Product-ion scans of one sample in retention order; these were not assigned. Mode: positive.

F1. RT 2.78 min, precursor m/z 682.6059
(155.0819 19)
(157.0970 100)
(158.1012 17)
(185.0939 27)
(187.1441 16)
(244.1283 35)
(252.1440 16)
(366.2235 15)
(380.2211 15)
(565.3075 30)
(629.3334 13)
(644.2834 17)
(648.6288 13)
(662.3524 17)
(669.9969 13)
(671.3590 17)
(673.5127 14)
(679.8621 13)
(680.3068 15)
(680.6979 14)
(681.0114 19)
(682.6091 57)

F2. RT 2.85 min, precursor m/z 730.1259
(127.0886 21)
(147.0785 11)
(155.0835 30)
(185.0892 7)
(186.1194 6)
(244.1302 100)
(245.1317 9)
(252.1363 10)
(282.1871 6)
(331.1530 9)
(349.1817 9)
(396.2281 6)
(601.2928 8)
(601.5828 7)
(608.4091 8)
(622.0571 6)
(659.2910 7)
(682.7827 7)
(687.5895 7)
(727.3094 9)
(728.4250 7)
(730.1150 10)

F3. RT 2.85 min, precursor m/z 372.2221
(86.1051 19)
(110.0759 23)
(129.1040 100)
(136.0798 21)
(158.0886 14)
(197.1379 12)
(200.1373 10)
(201.1235 9)
(202.0853 10)
(205.0939 10)
(213.0642 10)
(213.0969 9)
(219.1376 9)
(225.1204 14)
(228.1422 13)
(229.1622 13)
(240.1225 11)
(240.1416 15)
(246.1393 11)
(257.1076 11)
(283.1046 10)
(339.1368 11)

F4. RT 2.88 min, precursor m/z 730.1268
(101.0718 10)
(167.0864 10)
(229.1605 11)
(244.1302 100)
(244.1676 16)
(315.1293 10)
(331.1629 10)
(349.1861 10)
(458.2737 11)
(470.2692 10)
(476.2428 11)
(486.2427 13)
(504.2791 11)
(523.2399 12)
(529.6998 11)
(562.5135 11)
(659.0665 12)
(662.0920 12)
(670.3363 11)
(687.6235 10)
(704.8154 15)
(722.8595 12)

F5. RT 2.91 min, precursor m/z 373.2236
(84.0861 11)
(84.0984 12)
(87.1038 13)
(110.0724 25)
(120.0833 11)
(129.1053 100)
(136.0509 12)
(141.1061 13)
(156.1037 18)
(173.1268 21)
(183.1147 17)
(195.1137 12)
(197.1310 14)
(201.1237 92)
(211.0957 11)
(229.1564 15)
(240.1324 36)
(258.1444 31)
(260.1922 22)
(279.1354 14)
(287.1629 12)
(315.7072 20)

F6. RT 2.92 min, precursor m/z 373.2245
(84.0839 19)
(86.0995 19)
(88.0462 10)
(104.0592 14)
(110.0742 31)
(120.0843 25)
(129.0673 11)
(129.1031 100)
(141.0677 13)
(142.1035 12)
(156.1048 13)
(167.0818 12)
(173.1307 15)
(195.1173 13)
(201.1238 35)
(215.1396 26)
(226.1209 11)
(229.1541 20)
(240.1339 35)
(242.1880 12)
(260.1995 22)
(268.1320 12)

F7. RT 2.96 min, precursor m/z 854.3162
(101.0743 15)
(204.0887 12)
(244.1268 15)
(276.1393 24)
(277.1183 21)
(294.1423 31)
(314.0931 14)
(450.2430 12)
(473.1557 14)
(488.1577 12)
(525.1536 16)
(543.1588 12)
(561.1760 40)
(562.1763 12)
(578.2085 17)
(672.2161 18)
(689.2369 29)
(690.2477 14)
(776.2960 13)
(816.4399 12)
(852.4562 14)
(854.3135 100)

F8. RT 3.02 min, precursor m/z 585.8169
(84.0860 10)
(86.1006 10)
(110.0759 10)
(116.0718 38)
(129.1063 7)
(130.0674 10)
(197.1274 8)
(215.1393 100)
(243.1122 12)
(258.1207 7)
(258.1435 8)
(275.1222 7)
(357.1948 6)
(371.1870 6)
(464.7487 17)
(465.2462 7)
(478.7506 12)
(479.2520 15)
(496.2665 7)
(512.8924 6)
(583.8360 6)
(585.8173 52)

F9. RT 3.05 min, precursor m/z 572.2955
(129.1052 31)
(185.1011 16)
(195.0788 12)
(201.1205 20)
(203.1007 15)
(215.1381 13)
(217.0826 13)
(229.1569 14)
(231.0973 28)
(291.1450 100)
(292.1474 39)
(313.1827 19)
(341.6919 12)
(416.1948 18)
(447.2144 16)
(456.2034 19)
(465.2164 13)
(482.2675 14)
(504.2530 12)
(507.2691 12)
(512.7430 12)
(529.7348 12)

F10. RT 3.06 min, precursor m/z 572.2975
(84.0866 9)
(110.0741 13)
(129.1052 16)
(136.0753 11)
(187.1107 12)
(195.0754 10)
(203.0994 15)
(215.1406 16)
(229.1552 14)
(291.1441 100)
(292.1463 15)
(313.1888 17)
(424.2065 9)
(439.2271 9)
(442.2233 26)
(443.2365 9)
(453.2188 10)
(456.2122 17)
(458.2179 14)
(464.7149 28)
(465.2208 12)
(543.2766 13)

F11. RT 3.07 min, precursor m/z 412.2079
(86.0990 13)
(103.0592 11)
(115.0910 14)
(116.0776 14)
(120.0811 17)
(129.1058 20)
(132.0996 15)
(136.0734 19)
(136.0916 15)
(155.0825 14)
(156.1078 13)
(165.0524 21)
(171.0792 13)
(173.1297 19)
(175.0866 12)
(186.1227 11)
(197.1275 20)
(201.1230 100)
(226.1135 12)
(227.0621 14)
(244.8086 12)
(284.1173 12)

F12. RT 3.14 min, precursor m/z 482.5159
(86.1021 22)
(102.0584 24)
(104.0555 21)
(120.0724 23)
(129.1080 26)
(136.0767 22)
(141.1020 32)
(166.0880 21)
(197.1303 31)
(199.1813 49)
(201.1255 33)
(203.1021 100)
(204.1069 24)
(211.1441 39)
(215.1402 27)
(227.1719 30)
(231.0963 83)
(280.1337 22)
(302.1364 26)
(325.1880 39)
(466.9219 28)
(477.7633 20)

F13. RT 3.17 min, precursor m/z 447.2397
(110.0723 22)
(118.0869 13)
(120.0824 16)
(128.1073 19)
(129.1053 33)
(136.0799 17)
(159.0972 15)
(173.1303 100)
(174.1326 27)
(183.1165 19)
(187.1098 13)
(187.1440 19)
(188.0714 20)
(201.1222 77)
(202.1251 13)
(215.1380 15)
(229.1175 73)
(229.1506 20)
(243.1346 20)
(247.1291 16)
(330.1621 15)
(415.2181 18)

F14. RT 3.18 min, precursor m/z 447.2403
(120.0830 23)
(129.1037 32)
(137.0807 18)
(173.1304 100)
(188.0717 46)
(201.1230 54)
(202.0899 17)
(215.1363 24)
(226.1159 19)
(226.1506 16)
(228.1336 19)
(229.1166 83)
(243.1320 26)
(247.1326 23)
(251.1464 18)
(316.1237 16)
(330.1667 21)
(362.8702 23)
(380.1928 20)
(406.2150 22)
(421.2202 19)
(437.2221 23)

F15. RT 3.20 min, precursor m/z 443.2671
(120.0860 18)
(127.0901 17)
(129.1051 30)
(136.0732 10)
(186.1238 11)
(187.0828 10)
(187.1047 19)
(187.1433 52)
(215.1025 10)
(215.1377 56)
(226.1198 11)
(226.1542 40)
(227.1593 15)
(228.1341 18)
(229.1535 100)
(284.1669 14)
(339.2366 13)
(353.8605 10)
(358.6787 12)
(366.9005 10)
(375.2050 11)
(381.2023 10)

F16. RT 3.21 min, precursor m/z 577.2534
(84.0470 35)
(120.0822 33)
(129.0668 37)
(129.1048 18)
(166.0866 100)
(169.1004 20)
(173.0957 20)
(185.1655 89)
(187.1082 20)
(187.1435 48)
(199.0740 18)
(201.1267 25)
(203.1039 58)
(213.1582 54)
(215.1369 26)
(217.0803 21)
(276.1328 25)
(277.1204 28)
(343.1968 20)
(350.1728 19)
(414.1240 19)
(430.6806 25)

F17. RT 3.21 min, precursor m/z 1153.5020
(196.0589 3)
(292.0956 5)
(455.1859 3)
(465.2339 3)
(608.7583 3)
(644.2820 4)
(663.3359 3)
(688.4374 3)
(723.3339 3)
(860.3759 4)
(926.3776 3)
(927.8077 3)
(941.3540 4)
(942.3555 3)
(951.5167 3)
(988.4178 3)
(989.4405 3)
(991.4391 4)
(1048.8185 3)
(1100.3881 3)
(1105.8434 3)
(1153.5021 100)

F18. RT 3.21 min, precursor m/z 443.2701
(120.0841 38)
(121.0867 9)
(129.1045 23)
(136.0788 20)
(159.0931 11)
(165.0571 9)
(185.0574 9)
(187.1085 23)
(187.1434 71)
(188.1480 26)
(213.0887 11)
(215.1376 60)
(221.1286 13)
(226.1550 44)
(227.1593 10)
(229.1532 100)
(230.1567 9)
(275.1253 12)
(339.2354 18)
(375.2016 13)
(388.1397 10)
(402.2758 9)

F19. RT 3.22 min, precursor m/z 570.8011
(86.1022 9)
(102.0561 9)
(120.0845 7)
(129.1077 9)
(136.0737 7)
(192.0822 7)
(202.0788 8)
(215.1393 21)
(227.0693 9)
(229.1542 100)
(230.1535 13)
(243.1341 8)
(245.0758 18)
(263.1321 7)
(328.1660 8)
(342.1725 7)
(394.6729 8)
(522.9574 8)
(553.2835 7)
(556.9365 8)
(568.3130 8)
(570.7990 41)

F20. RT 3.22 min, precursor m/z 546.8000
(86.0990 27)
(129.1042 25)
(159.0892 29)
(188.0713 100)
(189.0941 16)
(199.1809 58)
(203.1032 20)
(205.0953 33)
(215.1381 31)
(226.1523 15)
(227.1746 57)
(229.1481 27)
(263.1331 24)
(325.1845 19)
(363.1803 29)
(396.8680 21)
(405.8625 24)
(406.2061 52)
(530.7711 18)
(544.2708 23)
(544.7651 30)
(545.2866 24)

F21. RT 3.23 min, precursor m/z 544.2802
(129.1031 11)
(159.0964 12)
(173.1315 9)
(183.1506 22)
(188.0714 100)
(189.0740 14)
(199.1810 10)
(201.1244 14)
(205.0981 30)
(211.1486 14)
(215.1384 14)
(217.0829 8)
(229.1151 9)
(231.0971 11)
(243.1357 11)
(272.1362 10)
(325.1831 9)
(363.1865 12)
(405.8652 25)
(406.2007 26)
(530.7715 8)
(542.2643 8)

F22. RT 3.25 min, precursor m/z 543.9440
(84.0484 8)
(159.0928 18)
(173.1274 9)
(183.1504 23)
(187.0847 9)
(188.0705 100)
(189.0748 23)
(205.0968 49)
(215.1385 10)
(231.0973 8)
(255.1056 18)
(272.1323 10)
(301.1091 8)
(363.1826 10)
(367.1957 17)
(396.8665 16)
(405.8693 51)
(406.2043 27)
(438.2154 10)
(479.7520 10)
(530.7789 8)
(535.7576 12)

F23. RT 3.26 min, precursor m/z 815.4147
(156.0816 6)
(216.1002 7)
(301.0023 5)
(357.1906 5)
(376.1783 6)
(507.2765 7)
(553.8115 5)
(561.7771 7)
(657.7579 6)
(681.3591 6)
(692.5644 7)
(695.0728 5)
(722.0913 7)
(760.6938 5)
(762.2855 5)
(771.9001 5)
(799.5111 7)
(801.8298 7)
(812.3528 6)
(812.9564 6)
(813.3818 8)
(815.4167 100)

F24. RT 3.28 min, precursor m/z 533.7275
(86.1010 25)
(110.0759 24)
(129.1039 44)
(130.0676 29)
(142.0637 47)
(199.1810 21)
(200.1433 22)
(240.1356 29)
(256.1087 26)
(258.1491 24)
(260.1938 27)
(273.1336 100)
(284.1006 26)
(301.1284 39)
(468.1962 27)
(497.2868 22)
(498.7423 22)
(516.6942 25)
(527.7517 31)
(530.2747 27)
(531.2662 72)
(533.7267 40)

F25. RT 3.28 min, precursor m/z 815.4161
(101.0731 5)
(203.0907 4)
(279.0721 5)
(301.1131 4)
(493.2534 5)
(651.2943 5)
(657.9909 5)
(680.2996 4)
(683.2795 4)
(696.0579 6)
(699.6308 5)
(711.3688 6)
(736.0906 5)
(751.3253 4)
(752.3709 4)
(756.0352 7)
(794.0834 4)
(806.8893 4)
(811.7877 6)
(813.0340 5)
(813.3598 4)
(815.4091 100)

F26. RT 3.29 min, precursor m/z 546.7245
(146.0616 10)
(159.0911 14)
(183.1492 17)
(188.0710 100)
(189.0740 17)
(199.1819 14)
(201.1227 17)
(205.0965 55)
(211.1400 10)
(255.1089 14)
(272.1342 9)
(367.1925 17)
(396.8702 10)
(397.2059 8)
(405.8687 47)
(406.2042 38)
(415.2342 13)
(466.9102 10)
(479.7533 8)
(530.2734 19)
(544.2710 52)
(544.7705 26)

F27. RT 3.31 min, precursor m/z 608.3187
(130.0506 22)
(132.1053 13)
(147.0784 26)
(159.0901 12)
(173.1294 32)
(188.0685 12)
(199.0713 12)
(201.1224 34)
(203.1252 23)
(215.1399 16)
(217.0866 11)
(227.1752 12)
(229.1210 26)
(234.1069 100)
(235.1096 11)
(272.1242 13)
(315.1839 22)
(361.2231 13)
(430.2289 13)
(596.3328 18)
(599.3193 13)
(608.3137 42)

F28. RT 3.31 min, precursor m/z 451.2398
(116.0745 35)
(129.1046 31)
(159.0937 29)
(173.1300 100)
(183.1498 9)
(185.0911 10)
(201.1244 29)
(203.0692 8)
(203.1034 8)
(207.1089 8)
(212.1091 9)
(215.1053 8)
(215.1443 9)
(233.1494 9)
(235.1093 15)
(254.1115 11)
(272.1216 11)
(277.1633 9)
(298.1527 8)
(302.1718 11)
(369.2325 9)
(387.1895 11)

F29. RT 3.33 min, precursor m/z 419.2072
(84.0489 15)
(115.0897 15)
(130.0659 13)
(146.0615 21)
(159.0935 21)
(166.0867 14)
(173.1272 17)
(188.0699 100)
(195.0841 11)
(198.1139 15)
(205.0967 20)
(226.1185 13)
(252.1431 15)
(255.1067 32)
(283.1595 23)
(320.1630 13)
(353.1920 14)
(353.6969 16)
(358.6897 12)
(363.1781 21)
(367.1962 13)
(367.6945 16)

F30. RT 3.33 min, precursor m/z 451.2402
(86.0994 16)
(120.0842 23)
(121.0880 14)
(129.0996 14)
(173.1307 100)
(185.1018 19)
(187.1139 22)
(201.1213 24)
(215.1380 19)
(216.1444 21)
(225.0943 14)
(238.1189 15)
(272.1272 14)
(298.1577 27)
(299.1895 13)
(302.1703 38)
(315.1765 14)
(381.6971 17)
(387.1855 31)
(388.1937 13)
(400.0308 15)
(449.2357 18)

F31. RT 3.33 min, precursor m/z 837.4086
(204.0822 10)
(514.2521 11)
(557.9446 9)
(568.0216 8)
(570.2656 8)
(602.4971 12)
(611.0571 9)
(619.3309 10)
(639.3085 11)
(723.7780 8)
(738.6729 8)
(751.0817 8)
(815.4186 62)
(815.9128 87)
(816.4171 31)
(816.9205 24)
(834.4070 8)
(834.8477 9)
(834.8972 8)
(835.3116 9)
(835.4178 8)
(837.4095 100)

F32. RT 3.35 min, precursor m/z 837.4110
(140.0645 8)
(275.0891 8)
(282.1425 9)
(343.1566 10)
(473.2755 8)
(476.2361 8)
(521.2908 9)
(529.2588 13)
(553.2692 8)
(592.2379 10)
(669.8660 9)
(678.8760 10)
(704.9323 10)
(742.9794 10)
(806.4240 9)
(815.4164 100)
(815.9158 57)
(816.4289 37)
(816.9191 25)
(833.9531 10)
(835.4025 23)
(837.4139 95)

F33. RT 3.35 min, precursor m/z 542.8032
(86.1008 28)
(120.0831 23)
(129.1021 21)
(136.0766 22)
(173.1288 100)
(183.1510 22)
(185.1672 26)
(187.1411 34)
(188.0693 61)
(199.1798 93)
(201.1238 59)
(203.1028 43)
(211.1450 23)
(213.0882 23)
(213.1589 24)
(229.1539 26)
(231.0952 80)
(302.1378 21)
(314.2108 34)
(405.8641 25)
(538.6421 20)
(540.2443 20)

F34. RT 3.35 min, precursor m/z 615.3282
(129.1068 30)
(136.0792 18)
(147.0781 56)
(159.0975 21)
(173.1294 20)
(187.1083 92)
(187.1414 22)
(199.0719 24)
(213.1587 44)
(215.1384 19)
(217.0789 25)
(234.1075 99)
(288.1540 33)
(315.1793 20)
(326.2438 53)
(373.1358 17)
(409.2791 20)
(427.2887 100)
(428.2913 36)
(521.2709 18)
(613.3903 47)
(615.3301 40)

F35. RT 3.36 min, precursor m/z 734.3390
(129.1044 12)
(159.0856 5)
(347.1313 4)
(431.2287 6)
(474.2183 5)
(552.0262 5)
(568.2886 5)
(580.5021 4)
(614.3314 4)
(630.3373 5)
(648.7496 4)
(659.3436 4)
(689.7574 4)
(702.3385 6)
(704.2796 4)
(707.0803 5)
(731.0531 4)
(731.3121 5)
(731.3519 8)
(732.3589 11)
(732.4404 4)
(734.3365 100)

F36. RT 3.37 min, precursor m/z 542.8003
(86.1001 53)
(120.0838 22)
(129.1045 40)
(173.0922 17)
(173.1306 39)
(183.1499 18)
(185.0922 21)
(185.1627 17)
(197.1262 20)
(199.1803 96)
(201.1220 45)
(203.1025 100)
(205.0976 15)
(211.1444 35)
(215.1394 28)
(227.1751 38)
(231.0960 85)
(232.0998 17)
(242.1478 16)
(302.1363 16)
(325.1830 32)
(538.0512 17)

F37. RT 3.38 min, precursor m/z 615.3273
(129.1055 13)
(130.0523 12)
(147.0773 35)
(159.0949 21)
(173.1295 15)
(187.1088 46)
(213.1602 23)
(215.1411 14)
(217.0823 16)
(234.1062 100)
(235.1076 10)
(258.1096 13)
(288.1564 20)
(315.1776 12)
(326.2426 16)
(387.1971 12)
(427.2892 56)
(428.2909 25)
(430.2253 16)
(506.7563 10)
(613.3946 33)
(615.3304 35)

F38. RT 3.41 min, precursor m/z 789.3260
(136.0757 28)
(235.1018 28)
(253.1163 37)
(273.1210 39)
(303.1082 80)
(347.1375 35)
(349.1500 35)
(388.1641 26)
(406.1696 90)
(407.1682 23)
(444.1908 58)
(461.2113 100)
(462.2148 57)
(502.1710 20)
(519.1980 53)
(520.1791 20)
(520.2052 25)
(537.2114 64)
(538.2072 24)
(700.2733 28)
(701.2747 19)
(789.3235 46)

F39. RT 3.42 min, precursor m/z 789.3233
(136.0788 21)
(172.0724 20)
(207.1170 24)
(235.1043 26)
(253.1210 23)
(303.1110 39)
(347.1353 32)
(349.1443 20)
(387.1634 25)
(388.1634 27)
(406.1700 100)
(444.1892 50)
(445.1962 18)
(461.2105 60)
(462.2158 34)
(502.1706 21)
(519.1993 31)
(520.1920 33)
(537.2078 35)
(538.2210 16)
(700.2719 30)
(789.3188 63)

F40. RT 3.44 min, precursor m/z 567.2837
(101.0742 6)
(110.0739 26)
(120.0833 44)
(129.1035 10)
(136.0770 21)
(183.1506 7)
(197.1243 6)
(199.1817 21)
(201.1211 7)
(203.1030 6)
(215.1389 100)
(216.1401 14)
(227.1750 25)
(229.1526 10)
(278.1180 8)
(283.1411 28)
(284.1426 12)
(311.1310 9)
(354.1678 12)
(426.1952 6)
(465.2042 7)
(517.7729 6)

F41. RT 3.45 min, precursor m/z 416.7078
(86.1001 26)
(110.0757 53)
(120.0824 47)
(136.0785 30)
(140.0840 30)
(159.1152 24)
(173.1286 61)
(188.0739 24)
(201.1222 45)
(212.1035 27)
(227.0656 23)
(235.1248 29)
(251.1039 24)
(252.1129 36)
(263.1365 100)
(271.1601 34)
(277.1389 61)
(280.1005 23)
(295.1478 32)
(395.2218 31)
(406.1732 29)
(416.7114 55)

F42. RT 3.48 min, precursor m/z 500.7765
(84.0482 13)
(120.0824 16)
(129.1033 28)
(157.0970 14)
(159.0934 60)
(173.1277 99)
(185.0939 13)
(187.1049 15)
(201.1223 32)
(215.1375 100)
(254.1193 11)
(272.1196 15)
(272.1725 12)
(293.1153 11)
(315.1793 25)
(342.2078 16)
(349.7282 13)
(382.2095 11)
(400.2166 24)
(428.2096 16)
(448.2003 11)
(486.2549 24)

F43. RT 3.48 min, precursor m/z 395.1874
(110.0728 40)
(110.0906 14)
(136.0771 44)
(167.0922 18)
(169.0993 11)
(173.0916 34)
(173.1315 11)
(175.0850 19)
(197.1044 22)
(201.1254 62)
(207.1208 25)
(208.0736 12)
(212.1155 17)
(225.0978 90)
(235.1196 100)
(236.1165 21)
(273.1265 11)
(344.8254 11)
(354.1553 10)
(362.7017 10)
(372.1638 69)
(373.1618 10)

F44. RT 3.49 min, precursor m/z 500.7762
(86.1002 7)
(110.0718 9)
(120.0869 9)
(129.1046 19)
(159.0916 50)
(173.1290 90)
(189.0845 8)
(200.1427 7)
(201.1227 36)
(215.1396 100)
(216.1439 12)
(217.0832 7)
(254.1112 10)
(258.1426 10)
(298.1509 10)
(315.1789 18)
(378.2485 7)
(382.2098 8)
(387.1924 11)
(400.2104 8)
(486.2509 22)
(487.2492 9)

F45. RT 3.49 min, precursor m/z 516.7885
(84.0874 19)
(120.0830 29)
(129.1060 46)
(145.0988 75)
(147.0796 14)
(171.0761 17)
(173.0927 71)
(173.1270 17)
(185.1280 18)
(201.0852 19)
(201.1211 14)
(260.1405 26)
(260.1971 19)
(268.1248 28)
(268.1639 17)
(286.1378 32)
(286.1733 100)
(287.1767 16)
(338.6844 15)
(339.1844 17)
(357.2129 21)
(358.1742 16)

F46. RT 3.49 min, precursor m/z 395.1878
(110.0742 33)
(120.0834 36)
(136.0780 19)
(141.1040 10)
(152.0835 9)
(166.0632 14)
(173.0965 10)
(184.1051 9)
(187.1462 11)
(195.0808 9)
(197.1044 11)
(200.1392 13)
(201.1212 26)
(207.1232 15)
(215.1417 9)
(217.0982 9)
(225.0972 100)
(226.1079 11)
(235.1173 64)
(354.1540 15)
(372.1692 25)
(373.1729 15)

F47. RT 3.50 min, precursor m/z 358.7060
(110.0782 12)
(112.0917 12)
(113.0735 8)
(116.0726 10)
(120.0829 20)
(128.1084 16)
(130.0667 8)
(153.1000 8)
(173.1287 100)
(174.1288 14)
(185.1046 12)
(195.1136 14)
(199.1333 9)
(212.1372 9)
(216.1167 8)
(237.1325 19)
(238.1344 10)
(254.1572 16)
(256.1576 8)
(259.1506 8)
(263.1358 35)
(289.8195 8)

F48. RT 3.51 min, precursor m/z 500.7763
(86.0991 9)
(120.0845 10)
(129.1033 14)
(131.0826 13)
(159.0919 51)
(160.0947 7)
(173.1288 100)
(174.1335 8)
(185.0922 13)
(201.1228 24)
(215.1393 95)
(216.1432 16)
(254.1120 12)
(272.1228 13)
(298.1525 19)
(302.1710 12)
(315.1795 21)
(387.2000 10)
(400.2213 8)
(428.2081 8)
(486.2534 40)
(487.2564 9)

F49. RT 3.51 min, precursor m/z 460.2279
(84.0848 35)
(86.0993 20)
(88.0443 17)
(118.0898 40)
(120.0846 22)
(130.0667 100)
(159.0929 78)
(200.1409 36)
(201.1256 21)
(214.1950 18)
(215.0992 19)
(228.1400 21)
(231.1694 17)
(233.1160 33)
(274.1099 17)
(368.2274 17)
(389.1442 25)
(400.1664 20)
(414.2370 34)
(428.1547 18)
(442.2749 16)
(446.1739 17)

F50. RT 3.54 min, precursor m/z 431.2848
(86.1000 12)
(115.0430 5)
(120.0824 17)
(128.1100 6)
(159.0710 6)
(173.1297 100)
(174.1322 16)
(176.0964 5)
(185.0940 5)
(188.0809 5)
(193.1011 6)
(195.0698 5)
(199.1794 7)
(201.1240 40)
(216.1241 15)
(231.1658 7)
(243.1041 6)
(291.1118 8)
(319.1219 6)
(343.1717 5)
(348.6746 5)
(357.1969 6)

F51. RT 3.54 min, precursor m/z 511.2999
(86.0994 13)
(104.0552 17)
(110.0727 22)
(120.0870 25)
(129.1040 35)
(132.1034 18)
(159.0971 32)
(166.0641 37)
(173.1278 25)
(215.1393 100)
(216.1401 22)
(217.1396 18)
(223.1538 16)
(231.1711 18)
(251.1530 21)
(320.1699 20)
(338.1791 34)
(340.1591 17)
(355.1804 13)
(372.2000 16)
(426.2065 14)
(451.2661 23)

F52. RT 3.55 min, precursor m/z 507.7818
(110.0737 14)
(120.0828 24)
(129.1057 23)
(136.0781 12)
(159.0918 40)
(166.0885 12)
(173.1290 73)
(174.1317 22)
(181.0965 9)
(187.1455 10)
(201.1244 26)
(215.1388 100)
(216.1405 15)
(231.0981 9)
(243.1381 14)
(251.1563 11)
(268.1360 9)
(302.1649 20)
(315.1810 24)
(407.7204 18)
(500.2729 31)
(501.2765 14)

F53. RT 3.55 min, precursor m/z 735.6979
(173.1279 11)
(203.1062 11)
(215.1372 14)
(216.0998 20)
(232.1708 10)
(258.1082 27)
(314.1537 10)
(365.1716 11)
(470.2035 10)
(523.2472 10)
(567.1811 10)
(613.8121 10)
(640.7990 10)
(642.3501 15)
(673.6876 10)
(687.0610 11)
(702.6498 10)
(726.8232 11)
(732.3983 13)
(733.0718 10)
(733.7426 10)
(735.6979 100)

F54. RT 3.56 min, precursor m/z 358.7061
(86.1018 22)
(110.0726 6)
(113.0739 11)
(115.0913 9)
(116.0747 15)
(120.0832 14)
(128.1056 7)
(157.1078 6)
(173.1288 100)
(174.1318 15)
(185.1035 39)
(194.1302 8)
(195.1129 18)
(212.1388 7)
(237.1339 34)
(238.1403 9)
(254.1615 50)
(255.1609 8)
(259.1543 21)
(263.1373 16)
(264.1355 7)
(272.1696 11)

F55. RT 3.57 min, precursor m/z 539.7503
(86.1016 9)
(136.0793 10)
(146.0622 8)
(159.0931 10)
(173.1331 9)
(183.1509 17)
(188.0694 100)
(189.0735 12)
(201.1246 8)
(205.0946 31)
(211.1442 10)
(231.1051 9)
(235.1207 16)
(277.1194 8)
(345.1660 17)
(381.1624 16)
(415.2303 9)
(437.7271 8)
(474.2146 7)
(483.2241 9)
(492.2137 10)
(535.2277 9)

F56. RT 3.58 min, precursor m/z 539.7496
(86.1023 9)
(120.0824 7)
(129.1044 20)
(136.0776 9)
(159.0932 21)
(183.1496 27)
(188.0714 100)
(189.0768 11)
(191.0846 6)
(203.1048 8)
(205.0966 42)
(206.0992 10)
(211.1455 11)
(226.1196 9)
(235.1206 29)
(236.1301 8)
(345.1646 19)
(415.2313 16)
(423.6998 8)
(438.2114 6)
(492.2137 23)
(536.2066 11)

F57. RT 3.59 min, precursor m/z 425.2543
(84.0480 14)
(84.0844 16)
(100.0804 10)
(120.0851 13)
(129.1040 53)
(130.0679 10)
(136.0775 11)
(145.0991 100)
(157.1332 23)
(159.0951 11)
(173.0897 24)
(185.1297 13)
(199.1828 27)
(201.1236 9)
(260.1404 22)
(260.1963 25)
(263.1349 12)
(268.1272 16)
(276.1577 9)
(286.1401 15)
(302.1134 18)
(399.1744 10)

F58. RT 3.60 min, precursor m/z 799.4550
(187.0747 14)
(187.1073 34)
(188.1088 11)
(215.1389 11)
(229.1180 9)
(284.1983 10)
(288.1529 37)
(300.1531 75)
(314.2057 11)
(371.2301 13)
(399.2222 64)
(400.2271 14)
(401.1992 12)
(484.3153 18)
(500.2733 32)
(512.3046 79)
(514.2931 13)
(585.3638 18)
(595.3416 37)
(613.3530 100)
(614.3517 45)
(781.4410 9)

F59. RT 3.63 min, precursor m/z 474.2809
(84.0849 35)
(102.0565 19)
(120.0831 100)
(121.0883 24)
(129.1023 15)
(136.0784 19)
(185.1669 13)
(187.1063 16)
(201.0865 39)
(201.1232 16)
(215.1378 44)
(231.1639 24)
(243.1315 23)
(249.1629 13)
(263.1416 14)
(277.1187 13)
(284.1236 20)
(286.1809 18)
(300.1702 17)
(342.2076 13)
(351.2337 13)
(351.6884 13)

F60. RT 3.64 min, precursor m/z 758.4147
(173.0923 12)
(185.1646 7)
(187.1085 100)
(188.1073 9)
(215.1352 7)
(288.1507 7)
(558.3201 9)
(558.7958 7)
(614.8326 10)
(648.3502 7)
(656.3735 8)
(656.8762 7)
(659.2857 8)
(665.3640 24)
(665.8591 17)
(680.3539 9)
(690.1283 6)
(724.2921 7)
(755.4142 6)
(755.4586 11)
(756.7130 8)
(758.4109 22)

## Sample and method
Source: Homo sapiens
MS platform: maXis
Clinical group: cystic fibrosis
Extract: ethyl acetate and methanol
Material: sputum
Method: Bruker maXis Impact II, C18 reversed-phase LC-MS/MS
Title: Longitudinal CF Sputum Samples
MassIVE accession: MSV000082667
